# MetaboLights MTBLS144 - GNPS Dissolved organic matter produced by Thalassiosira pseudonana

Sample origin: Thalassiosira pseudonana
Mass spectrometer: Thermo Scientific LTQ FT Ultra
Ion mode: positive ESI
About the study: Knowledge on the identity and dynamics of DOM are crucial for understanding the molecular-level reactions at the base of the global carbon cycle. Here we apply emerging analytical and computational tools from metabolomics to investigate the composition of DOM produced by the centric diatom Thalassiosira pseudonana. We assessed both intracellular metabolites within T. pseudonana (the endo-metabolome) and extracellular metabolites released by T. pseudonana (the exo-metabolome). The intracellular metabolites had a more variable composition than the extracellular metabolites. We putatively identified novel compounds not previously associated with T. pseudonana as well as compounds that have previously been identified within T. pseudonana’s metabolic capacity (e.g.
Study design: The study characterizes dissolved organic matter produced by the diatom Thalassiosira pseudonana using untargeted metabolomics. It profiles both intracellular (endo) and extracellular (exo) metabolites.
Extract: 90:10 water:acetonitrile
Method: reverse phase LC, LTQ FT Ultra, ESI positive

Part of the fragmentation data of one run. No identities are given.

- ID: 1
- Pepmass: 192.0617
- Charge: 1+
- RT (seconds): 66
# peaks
150.9366:3223
149.9589:10000
145.0079:2290

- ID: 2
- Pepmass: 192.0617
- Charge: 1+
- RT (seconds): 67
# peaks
150.9435:3677
149.9833:10000
145.0161:2084

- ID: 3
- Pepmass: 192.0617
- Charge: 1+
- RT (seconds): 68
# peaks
150.9473:3628
149.9131:10000
145.9352:412
144.9901:2979

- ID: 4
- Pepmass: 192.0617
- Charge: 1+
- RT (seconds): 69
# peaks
150.9504:3811
149.9306:10000
146.0020:368
144.9903:3064

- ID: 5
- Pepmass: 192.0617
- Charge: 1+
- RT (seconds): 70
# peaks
150.9147:3569
149.9599:10000
144.9803:2883

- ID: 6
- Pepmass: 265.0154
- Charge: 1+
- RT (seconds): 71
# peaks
223.9156:10000
144.0499:1536
122.0860:2869

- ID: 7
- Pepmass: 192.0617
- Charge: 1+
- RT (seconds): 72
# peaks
150.9252:3718
149.9647:10000
145.0043:1688

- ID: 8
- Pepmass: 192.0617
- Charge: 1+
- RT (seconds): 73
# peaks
151.8973:412
150.9096:2949
149.9263:10000
144.9615:1321

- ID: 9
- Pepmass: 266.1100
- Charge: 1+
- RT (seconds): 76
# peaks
156.0178:302
145.0042:619
144.0166:5391
139.0745:1136
127.0717:419
123.0492:1103
122.0663:10000

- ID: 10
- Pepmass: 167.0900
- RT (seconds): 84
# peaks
140.0830:629
139.0944:10000
125.9269:3977
122.0145:2219

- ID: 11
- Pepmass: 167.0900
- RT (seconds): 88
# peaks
140.0009:482
139.1018:10000
125.9241:8032
122.0738:3184

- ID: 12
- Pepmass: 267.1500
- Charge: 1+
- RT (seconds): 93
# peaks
240.1099:723
239.1185:7607
238.0962:1033
237.1333:10000
222.0837:850
221.1113:931
209.0649:2028
204.1242:511
145.0671:456
144.0168:1125
139.0878:1277
124.0964:1075
123.0332:1135
122.0578:5425

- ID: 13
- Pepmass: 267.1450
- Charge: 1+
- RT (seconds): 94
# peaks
240.1625:898
239.1103:7124
238.1505:1222
237.1058:10000
222.1040:857
221.1492:870
210.1803:300
209.0959:2214
204.1299:600
144.0241:515
139.1298:1019
124.0885:939
123.0300:714
122.0980:4861

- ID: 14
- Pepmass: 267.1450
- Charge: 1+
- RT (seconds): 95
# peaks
240.1224:834
239.1757:7261
238.1089:1104
237.1654:10000
222.1504:781
221.1287:846
209.1224:2041
204.1416:444
139.0998:1048
124.0904:754
123.0797:720
122.0737:4729

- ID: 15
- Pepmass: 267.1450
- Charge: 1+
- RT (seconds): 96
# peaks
240.1175:765
239.0918:7471
238.1560:989
237.1085:10000
222.0776:891
221.1274:890
209.0985:2225
204.1235:523
139.0750:999
124.0857:659
123.0368:567
122.0719:4197

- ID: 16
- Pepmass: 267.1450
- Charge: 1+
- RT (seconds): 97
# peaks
240.1588:731
239.1056:7451
238.1746:1088
237.1086:10000
222.0756:911
221.1728:992
209.1145:2151
204.1241:505
192.1421:333
139.1024:940
124.1018:756
123.0520:667
122.0802:4443

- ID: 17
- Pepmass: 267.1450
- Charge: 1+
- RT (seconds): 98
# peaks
240.1216:802
239.1617:7671
238.1361:1201
237.1549:10000
222.1282:936
221.1103:865
209.1270:2131
204.0883:587
192.0774:337
139.0659:948
124.0665:768
123.0708:588
122.0455:4380

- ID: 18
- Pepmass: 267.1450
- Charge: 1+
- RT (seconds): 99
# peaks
240.1460:953
239.1073:7866
238.1976:1251
237.0807:10000
222.1104:799
221.1225:1099
209.1211:2632
204.1081:534
139.0950:1071
124.0589:950
123.0635:781
122.0823:4885

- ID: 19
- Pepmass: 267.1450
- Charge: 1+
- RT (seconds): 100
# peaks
240.1494:698
239.0966:7949
238.1563:1131
237.1168:10000
222.0611:770
221.1293:1006
209.0778:2380
204.1216:554
139.0941:1104
124.1000:955
123.0469:693
122.0727:4709

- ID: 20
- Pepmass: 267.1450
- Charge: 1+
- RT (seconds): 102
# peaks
240.0806:859
239.0615:7573
238.1538:1312
237.0793:10000
222.0695:831
221.1334:1069
209.1011:2360
204.1239:592
139.0864:1182
124.0744:1063
123.0699:950
122.0790:4746

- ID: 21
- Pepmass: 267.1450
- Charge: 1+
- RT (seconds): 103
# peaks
240.1123:970
239.0995:7627
238.1392:1261
237.1179:10000
222.0403:849
221.1263:1071
209.1144:2366
204.1431:634
145.0303:406
144.0093:345
139.0843:1212
124.0904:1151
123.0624:1169
122.0829:5884

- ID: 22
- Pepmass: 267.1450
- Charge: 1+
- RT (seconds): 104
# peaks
240.1136:893
239.1594:7749
238.1170:1544
237.1245:10000
222.0799:831
221.0588:1027
209.1398:2520
204.0779:594
145.0309:464
144.0297:586
139.0936:1428
124.0512:1394
123.0631:1587
122.0805:5352

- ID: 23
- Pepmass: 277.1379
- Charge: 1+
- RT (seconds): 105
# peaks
234.9754:396
151.0483:2959
139.9936:496
139.0714:10000
127.0415:2998

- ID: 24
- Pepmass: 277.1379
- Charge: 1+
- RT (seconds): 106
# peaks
151.0724:2878
140.0266:475
139.0262:10000
127.0447:2959

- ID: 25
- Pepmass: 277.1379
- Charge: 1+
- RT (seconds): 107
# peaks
151.0149:2932
140.0617:535
139.0630:10000
127.0710:3174

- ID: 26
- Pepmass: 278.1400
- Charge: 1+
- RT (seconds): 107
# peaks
151.0612:2993
140.0028:754
139.0388:10000
127.0721:3081

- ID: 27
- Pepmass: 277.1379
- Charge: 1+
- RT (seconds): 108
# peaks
151.0168:3105
140.0034:513
139.0696:10000
127.0569:3101

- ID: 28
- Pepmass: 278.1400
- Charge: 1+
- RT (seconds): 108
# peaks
151.0735:2913
140.0493:753
139.0555:10000
127.0211:3245

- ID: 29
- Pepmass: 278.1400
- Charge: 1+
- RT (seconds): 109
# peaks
151.0401:3215
140.0640:651
139.0448:10000
127.0889:3164

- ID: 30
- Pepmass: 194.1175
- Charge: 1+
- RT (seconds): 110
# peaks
154.0456:626
152.8686:5293
151.9579:4441
138.0199:978
136.0971:914
135.0541:10000

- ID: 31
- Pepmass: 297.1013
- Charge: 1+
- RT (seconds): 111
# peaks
270.1034:852
269.0656:6929
252.0344:1351
251.0575:1225
234.0608:511
233.0846:2377
221.0383:492
205.1755:818
204.0376:561
188.1277:1429
167.0718:928
163.0415:585
123.0838:729
122.0661:10000

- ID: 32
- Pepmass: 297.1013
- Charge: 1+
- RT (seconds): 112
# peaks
270.1912:851
269.0523:7607
255.8283:701
252.0462:1389
251.0379:1595
250.1381:1198
233.0870:2844
205.1652:862
204.1373:695
188.1108:1844
167.0890:1074
163.0850:841
123.0554:799
122.0475:10000

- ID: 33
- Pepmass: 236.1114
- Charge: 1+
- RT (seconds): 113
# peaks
194.9961:859
194.0555:5257
177.0785:813
153.0250:882
152.0098:10000

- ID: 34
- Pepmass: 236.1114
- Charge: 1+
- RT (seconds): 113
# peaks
194.9620:807
194.0272:4558
177.0197:740
153.1277:639
152.0300:10000

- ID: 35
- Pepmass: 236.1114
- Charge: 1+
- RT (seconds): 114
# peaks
195.0574:1145
194.1289:5004
177.0637:523
153.1459:843
152.0065:10000

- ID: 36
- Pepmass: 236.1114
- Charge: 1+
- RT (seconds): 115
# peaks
209.1786:606
207.0953:303
194.9147:1898
194.0327:5255
192.0763:364
189.1133:368
179.0885:712
177.0550:1017
153.0948:766
152.0653:10000

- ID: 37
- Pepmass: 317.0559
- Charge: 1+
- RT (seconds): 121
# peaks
288.9066:1616
272.0065:1002
270.9661:10000
254.9968:724
242.9945:784
227.0401:413
213.0436:390
169.0442:1040

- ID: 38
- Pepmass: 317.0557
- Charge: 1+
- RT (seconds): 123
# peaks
288.8637:1519
271.9644:1083
271.0508:10000
254.9482:622
242.9753:762
227.0098:515
213.0222:333
169.0767:932

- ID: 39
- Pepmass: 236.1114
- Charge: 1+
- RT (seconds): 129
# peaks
195.0585:573
194.0188:4978
153.0637:791
152.0314:10000

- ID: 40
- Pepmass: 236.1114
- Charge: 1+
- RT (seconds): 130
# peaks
202.0000:387
194.9424:1030
194.0163:5709
177.0024:959
153.1340:601
152.0373:10000

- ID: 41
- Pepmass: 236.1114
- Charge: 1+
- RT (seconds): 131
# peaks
209.0750:368
200.0490:502
194.8837:2229
194.0262:4200
189.1045:800
180.1061:304
179.0600:1545
178.0402:391
177.0452:1280
153.0783:651
152.0781:10000
127.1067:410

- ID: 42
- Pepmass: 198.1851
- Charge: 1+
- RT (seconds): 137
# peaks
163.0095:1688
161.9565:2996
161.0125:3158
156.9403:10000
155.9841:6734
141.0926:1708
139.1325:2019
138.1059:7224
135.0568:3946
125.1119:1713
107.0348:2397
97.0827:4978
83.1012:3492
69.0756:2239

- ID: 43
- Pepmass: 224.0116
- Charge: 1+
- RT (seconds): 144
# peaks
200.9606:435
183.9436:974
182.8910:10000
181.9007:1211
177.9297:1322
177.0479:503
164.9288:321
149.1776:774

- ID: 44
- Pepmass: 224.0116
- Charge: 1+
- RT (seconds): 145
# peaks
201.0627:321
195.0644:448
183.9189:448
182.9344:10000
181.9676:1423
177.9972:2308
176.9695:965
166.0984:373
165.0466:335
149.0435:768
139.0772:377

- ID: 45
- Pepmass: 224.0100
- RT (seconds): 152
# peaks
200.8037:308
183.8808:577
182.9619:10000
181.9072:1047
181.1610:319
177.8888:1882
176.9942:621
149.0193:1014
122.0022:362

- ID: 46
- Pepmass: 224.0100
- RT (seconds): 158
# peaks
196.0477:399
183.9045:604
182.9114:10000
181.9589:1068
177.9925:1050
177.0574:778
149.0900:387

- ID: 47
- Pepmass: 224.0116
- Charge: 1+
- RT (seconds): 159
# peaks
183.8727:738
182.9139:10000
181.9351:1097
177.9678:1448
177.0308:709
149.0257:609

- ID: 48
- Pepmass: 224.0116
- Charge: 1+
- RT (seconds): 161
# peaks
183.9310:415
182.9176:10000
181.9238:1198
178.0134:1265
177.0133:986
149.0778:720

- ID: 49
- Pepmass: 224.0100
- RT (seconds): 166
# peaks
184.0283:408
182.8693:10000
181.9169:1113
177.9433:1093
177.0419:740
163.0043:393
149.0085:472

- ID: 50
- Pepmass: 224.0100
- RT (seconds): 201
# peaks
195.1391:418
184.0042:364
182.9037:10000
182.0180:1136
178.0249:623
176.9877:489
149.0145:1007

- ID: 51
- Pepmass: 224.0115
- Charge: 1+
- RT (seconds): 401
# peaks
201.0036:320
182.9810:10000
181.9597:1238
181.0024:584
177.2064:345
149.0613:1174

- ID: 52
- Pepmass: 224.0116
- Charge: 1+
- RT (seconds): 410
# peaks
195.9351:340
195.0898:1794
182.9655:10000
182.0103:1248
181.1513:447
178.1364:445
177.1645:500
163.1223:330
149.1356:316
133.1362:480

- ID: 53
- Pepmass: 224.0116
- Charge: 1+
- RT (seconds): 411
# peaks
200.8421:386
195.0504:1682
182.8845:10000
181.9593:1470
181.0693:798
179.9476:340
178.9424:386
177.9136:407
177.0837:569
163.1114:330
139.1277:557

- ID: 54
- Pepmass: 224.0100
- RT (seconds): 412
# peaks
195.1298:1163
182.9037:10000
181.9786:1030
180.8972:681
178.1364:590
149.1250:335
133.1494:520

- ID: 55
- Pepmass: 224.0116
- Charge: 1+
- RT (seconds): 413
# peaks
195.0137:1172
183.8360:418
182.9003:10000
182.0189:1412
181.0805:320
177.9407:353
177.0604:301
163.1774:396
149.1033:475
139.1348:389

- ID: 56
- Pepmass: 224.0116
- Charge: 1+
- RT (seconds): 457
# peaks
184.0719:314
182.9718:10000
182.0420:1122
178.1036:740
176.9479:707
149.0171:1760
145.1527:410

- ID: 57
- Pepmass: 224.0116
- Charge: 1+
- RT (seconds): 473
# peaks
183.8873:414
182.9147:10000
182.0340:1454
180.8957:350
177.9939:445
176.9975:608
165.1480:775
147.1125:417
89.0625:1003

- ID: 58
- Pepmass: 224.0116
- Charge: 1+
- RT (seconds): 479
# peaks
182.8799:10000
181.9729:1160
181.0568:301
178.1280:608
161.1421:362
149.1106:309
147.0493:1108
103.1394:657
89.1243:417

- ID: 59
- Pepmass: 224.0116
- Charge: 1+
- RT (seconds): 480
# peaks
182.9200:10000
181.9727:1226
178.0192:524
177.1161:302
149.0598:487
147.1148:1058
103.0229:1186

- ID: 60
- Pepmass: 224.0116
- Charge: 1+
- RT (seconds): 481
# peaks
183.9438:346
182.9412:10000
181.9650:935
181.0061:377
179.1545:393
178.0083:460
176.9819:464
161.0753:705
149.0247:522
147.0387:1115
103.1214:1114
89.1059:783

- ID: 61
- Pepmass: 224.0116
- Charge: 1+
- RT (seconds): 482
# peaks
182.8937:10000
181.9677:962
178.1542:317
177.0507:335
165.0922:338
161.0783:305
146.9783:1400
103.0587:616

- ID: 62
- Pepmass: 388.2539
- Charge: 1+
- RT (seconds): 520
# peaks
353.1591:1832
346.9022:1024
345.9857:574
327.1290:4214
309.1140:450
283.0912:3862
265.0211:1448
239.1480:634
221.0385:2008
195.2364:341
177.0684:6797
175.0867:315
133.0218:10000

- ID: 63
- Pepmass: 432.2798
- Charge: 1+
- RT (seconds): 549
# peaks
397.0858:1460
390.6783:435
384.9840:1091
371.0963:2759
327.2481:2769
309.0493:2017
283.0276:479
268.1165:1543
267.1099:10000
265.0753:1562
239.1202:900
221.0376:2330
177.0865:4272
133.0590:5952

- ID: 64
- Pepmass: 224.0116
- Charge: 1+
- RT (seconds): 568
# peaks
194.8409:327
182.9264:10000
182.0143:1625
181.0887:577
180.0945:1252
178.0969:555
177.1382:555
151.1136:318

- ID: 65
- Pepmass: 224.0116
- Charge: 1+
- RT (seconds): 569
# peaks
182.9300:10000
182.0532:1285
181.0365:606
180.1304:1328
177.0822:433

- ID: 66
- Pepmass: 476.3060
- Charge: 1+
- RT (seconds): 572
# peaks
441.0369:3027
415.1726:8022
397.0237:637
371.0958:7251
353.0261:4143
327.2239:2239
309.0931:3635
283.0181:1710
265.0963:4182
239.1366:954
223.1250:957
220.9633:4688
177.0762:10000
175.1624:810

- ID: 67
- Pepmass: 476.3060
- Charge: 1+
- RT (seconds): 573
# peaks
441.0751:3279
430.8651:1177
415.1236:7461
371.1788:8223
353.1778:3545
327.1531:2020
317.0977:1078
309.0006:4424
283.2447:1215
265.0104:4092
239.0941:1154
221.0943:5044
177.0139:10000
175.1268:1272

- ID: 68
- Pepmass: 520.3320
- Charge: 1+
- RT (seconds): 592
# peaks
485.1818:2585
474.8173:1205
459.1575:7847
415.1831:7520
397.0573:4207
371.2030:3015
353.0809:3428
327.2352:1597
308.9886:4663
283.0776:1603
265.0468:5215
221.1038:4646
177.0846:10000
175.1631:1112

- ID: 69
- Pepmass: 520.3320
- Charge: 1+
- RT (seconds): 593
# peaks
485.1871:3967
459.1560:8828
415.1995:8726
397.0513:4077
371.2036:2759
353.0480:4177
327.2403:2502
309.0035:6021
283.2166:1531
265.0830:6743
239.1167:1847
220.9592:5161
177.0946:10000
175.1553:1331

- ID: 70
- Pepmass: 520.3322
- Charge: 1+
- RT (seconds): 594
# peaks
485.0578:3235
459.0845:10000
415.1729:8462
396.9948:3345
371.1825:2324
353.1620:3308
327.0161:1752
309.0458:5229
283.1521:2362
265.0286:5854
239.1289:1299
221.0983:5347
177.0676:9780
175.2033:1255

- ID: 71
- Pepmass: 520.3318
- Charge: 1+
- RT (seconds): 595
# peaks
484.7821:2542
473.8273:2089
459.2043:9238
441.1424:2832
415.2764:9048
397.0624:2491
371.1128:2125
353.0471:4248
327.2533:2423
309.0089:5171
283.2215:2676
265.1109:6406
221.0282:5884
177.0948:10000

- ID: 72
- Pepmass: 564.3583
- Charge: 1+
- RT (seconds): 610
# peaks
529.2101:2474
518.9112:1431
503.0963:10000
459.1678:8706
441.2055:4419
415.0701:1667
397.0600:4202
353.0437:4856
327.1261:3315
309.0716:8901
283.2588:1581
265.0348:5322
221.1451:4917
177.0237:8013

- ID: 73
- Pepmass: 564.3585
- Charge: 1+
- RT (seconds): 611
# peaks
529.1755:3096
503.1572:10000
459.2088:7573
441.0690:2874
418.7862:1660
415.1441:2064
397.0087:3606
353.0341:5391
327.2341:2311
308.9984:8320
283.0851:1665
265.0909:6025
221.0419:5908
177.1236:8633

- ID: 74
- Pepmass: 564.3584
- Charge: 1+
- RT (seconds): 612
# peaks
529.1473:2747
518.5540:2247
503.2168:10000
459.2088:8848
441.0251:3616
415.2085:3330
397.1037:5464
353.0325:6543
327.1146:2695
309.0592:6445
283.1701:2063
265.0823:7739
221.1164:4500
177.0369:8931

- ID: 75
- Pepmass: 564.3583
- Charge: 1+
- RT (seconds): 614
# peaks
522.6212:1956
518.9255:2240
517.8239:1791
503.1689:10000
459.3297:6670
441.1484:2942
415.2484:3115
397.2078:3625
353.1400:3887
327.1982:2020
309.0131:5483
265.0296:5269
221.1131:6836
177.0002:4512

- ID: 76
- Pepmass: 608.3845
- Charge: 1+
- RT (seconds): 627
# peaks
573.1762:3347
547.2296:10000
503.2198:8882
485.0467:3218
459.2818:3303
441.0517:3364
397.0009:6909
371.1972:2556
353.0953:9482
327.1543:2122
309.1030:8892
265.1275:5210
221.1539:5068
176.9962:4619

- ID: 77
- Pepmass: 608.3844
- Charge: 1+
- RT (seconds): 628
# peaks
573.0170:2722
547.1884:9971
503.0846:10000
485.0522:5229
459.1594:3899
441.2045:2620
415.1085:4346
397.1012:7070
353.0844:6719
327.1284:3210
309.0793:8882
265.0753:6255
221.1361:7344
177.0044:5815

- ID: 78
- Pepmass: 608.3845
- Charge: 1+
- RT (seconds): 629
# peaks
572.9791:2881
547.1662:9521
503.1832:10000
485.0315:3279
459.2099:4001
441.0353:5308
415.3497:3198
397.1047:5098
353.0789:6030
327.1907:3181
309.0433:7246
264.9502:9009
221.1045:7451
177.1213:5664

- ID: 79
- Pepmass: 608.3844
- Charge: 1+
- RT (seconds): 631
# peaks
573.0048:3643
562.6292:2817
547.2497:8125
540.6887:2080
503.1924:10000
415.3049:2474
397.1238:3503
371.1373:2612
353.0071:6768
327.2886:2122
309.0880:5361
264.9826:3589
221.2300:3933
177.0121:2979

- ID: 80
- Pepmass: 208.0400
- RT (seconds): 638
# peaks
175.8250:311
175.0945:580
166.8574:10000
165.9677:2004
165.0439:522
162.8312:607
162.1308:829
160.9666:6313
151.1315:1859
133.0623:478
127.1622:9307
117.1072:882
89.1119:477

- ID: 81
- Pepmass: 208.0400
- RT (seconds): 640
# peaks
179.1217:690
175.2073:844
166.8828:10000
165.9944:2898
165.0704:446
163.0254:1051
161.9690:400
160.9972:5610
151.0643:661
147.1575:436
133.1356:523
131.1283:1305
127.1588:9487
117.1355:1320

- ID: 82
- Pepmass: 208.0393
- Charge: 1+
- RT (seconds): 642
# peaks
179.0338:905
175.0506:441
166.9559:8159
165.9636:3096
165.0640:588
163.0673:691
161.9066:832
160.9812:5972
150.9797:1153
133.1759:768
131.1488:1777
127.1036:10000
117.1301:483
89.0776:837

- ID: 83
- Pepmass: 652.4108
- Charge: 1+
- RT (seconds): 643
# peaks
617.2003:3325
616.5765:1791
591.1737:10000
547.2845:6592
529.2301:2776
506.6656:2288
503.1754:4028
459.4165:2401
440.9846:5200
397.0728:4792
353.1161:5957
309.0868:6758
265.0222:4753
221.1410:3442

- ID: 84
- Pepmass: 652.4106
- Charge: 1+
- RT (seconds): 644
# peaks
617.1044:4268
591.2825:10000
547.0971:5791
529.3202:3782
506.6518:3594
503.2610:3423
485.1977:3809
441.2021:4834
415.1130:3647
397.0596:6318
353.2319:7437
309.0951:8057
265.1551:6577
221.0546:5356

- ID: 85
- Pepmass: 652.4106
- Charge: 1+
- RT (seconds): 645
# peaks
617.2311:2092
605.0045:2195
591.2190:10000
547.1802:4009
529.2081:2720
506.7523:2457
485.1775:2455
397.0329:3796
371.3071:3103
353.0236:5039
309.0550:5527
265.0005:3679
223.2430:2035
221.1879:3218

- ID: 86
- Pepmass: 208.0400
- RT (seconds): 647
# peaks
179.0195:472
175.1228:850
167.9260:335
166.8683:5913
165.9064:2303
163.0229:1048
160.9738:5884
151.1051:715
147.1268:668
133.0741:667
131.0203:8970
127.1540:10000
101.0458:302
73.1008:6641

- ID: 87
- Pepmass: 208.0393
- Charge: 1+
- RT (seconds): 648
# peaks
175.1696:452
171.1071:383
166.8498:5283
165.9813:1826
164.9646:475
163.0264:323
160.9548:4351
151.0783:1050
145.1736:350
132.0933:1142
131.0247:7603
127.1157:10000
89.0667:625
73.1049:6343

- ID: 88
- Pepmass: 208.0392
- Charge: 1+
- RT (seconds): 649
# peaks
174.9821:614
166.8984:5469
166.0311:1727
163.0300:367
162.0714:439
161.0036:3701
151.0022:631
145.1869:466
132.0279:456
131.0954:6313
127.1658:10000
117.1417:1283

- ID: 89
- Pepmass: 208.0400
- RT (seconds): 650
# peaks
179.1502:382
175.1502:586
166.8820:4136
166.0680:1747
162.1595:446
160.9427:3140
151.0828:395
132.1383:376
130.9928:4634
127.1453:10000
117.0622:618

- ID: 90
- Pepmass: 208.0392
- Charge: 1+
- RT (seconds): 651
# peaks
176.0211:374
166.8706:3289
165.9760:939
160.9476:2722
151.1889:430
132.1663:598
130.9951:5000
127.1015:10000
117.1235:903
100.0794:433

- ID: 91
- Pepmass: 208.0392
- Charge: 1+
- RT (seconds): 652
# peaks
175.1274:526
166.9065:3774
166.0371:1333
160.9865:2411
132.0794:602
131.0697:6519
127.1333:10000
117.0674:606
73.1066:4077
